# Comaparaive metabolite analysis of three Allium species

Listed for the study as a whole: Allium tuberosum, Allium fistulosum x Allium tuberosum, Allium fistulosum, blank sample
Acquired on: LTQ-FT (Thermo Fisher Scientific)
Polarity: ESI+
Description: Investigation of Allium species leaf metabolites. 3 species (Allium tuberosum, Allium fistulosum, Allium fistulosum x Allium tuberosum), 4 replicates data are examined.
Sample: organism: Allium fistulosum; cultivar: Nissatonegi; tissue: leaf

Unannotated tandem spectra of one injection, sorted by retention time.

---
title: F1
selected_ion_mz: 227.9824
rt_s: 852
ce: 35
mz: [155.846,166.068,181.893,184.174,187.026,200.183,208.990,210.027,211.027,213.834,215.829,219.273]
intensity: [3,6,11,4,100,5,3,18,5,3,3,3]

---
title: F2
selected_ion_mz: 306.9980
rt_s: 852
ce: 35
mz: [261.152,265.866,275.701,289.154]
intensity: [4,100,3,4]

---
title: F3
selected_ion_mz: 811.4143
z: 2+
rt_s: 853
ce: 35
mz: [308.284,666.085,680.096,680.927,722.642,723.705,727.690,736.567,737.495,788.113,789.070,792.873,793.655,801.733,994.412,1065.483,1066.630,1164.511,1165.552,1166.580,1221.492,1222.580]
intensity: [3,12,50,9,12,5,5,100,20,19,5,4,9,7,5,9,5,17,11,4,7,5]

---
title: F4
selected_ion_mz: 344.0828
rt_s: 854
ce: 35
mz: [103.090,149.044,160.027,161.076,178.028,178.990]
intensity: [5,44,3,3,63,100]

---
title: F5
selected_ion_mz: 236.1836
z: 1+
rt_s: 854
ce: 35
mz: [86.099,87.114,151.069,166.060,221.057]
intensity: [87,47,7,100,4]

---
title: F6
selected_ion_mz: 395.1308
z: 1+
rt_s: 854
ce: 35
mz: [162.056,229.950,231.027,248.092,249.050,265.044,266.116,320.167,377.073]
intensity: [3,4,7,10,12,55,100,5,3]

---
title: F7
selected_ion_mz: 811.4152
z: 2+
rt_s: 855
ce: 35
mz: [308.256,456.192,666.100,667.019,680.119,681.040,722.669,723.546,727.741,728.606,736.285,737.057,788.067,788.968,793.233,794.032,801.737,994.492,995.376,1065.456,1066.465,1067.440,1164.576,1165.527,1166.593,1221.597,1222.564]
intensity: [3,3,19,5,81,12,24,6,5,4,93,100,28,10,12,7,10,7,4,11,9,5,26,16,6,12,8]

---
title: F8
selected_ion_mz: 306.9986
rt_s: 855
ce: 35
mz: [265.880]
intensity: [100]

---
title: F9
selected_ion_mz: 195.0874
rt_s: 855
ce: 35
mz: [133.173,138.043,177.112]
intensity: [3,100,5]

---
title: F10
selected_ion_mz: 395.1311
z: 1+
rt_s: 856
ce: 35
mz: [162.032,230.002,231.033,248.074,249.118,265.049,266.058,320.169]
intensity: [4,5,6,11,11,57,100,7]

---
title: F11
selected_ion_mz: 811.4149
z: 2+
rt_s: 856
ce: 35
mz: [666.074,667.057,680.085,680.960,722.309,723.021,727.703,736.569,737.471,788.164,788.999,793.128,793.797,801.725,994.378,1065.440,1066.416,1164.557,1165.483,1166.531,1221.602,1222.494]
intensity: [12,3,43,16,6,8,3,100,22,16,7,4,3,5,4,8,4,13,10,4,7,3]

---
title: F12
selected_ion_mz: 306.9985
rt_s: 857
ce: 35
mz: [265.894,298.249]
intensity: [100,6]
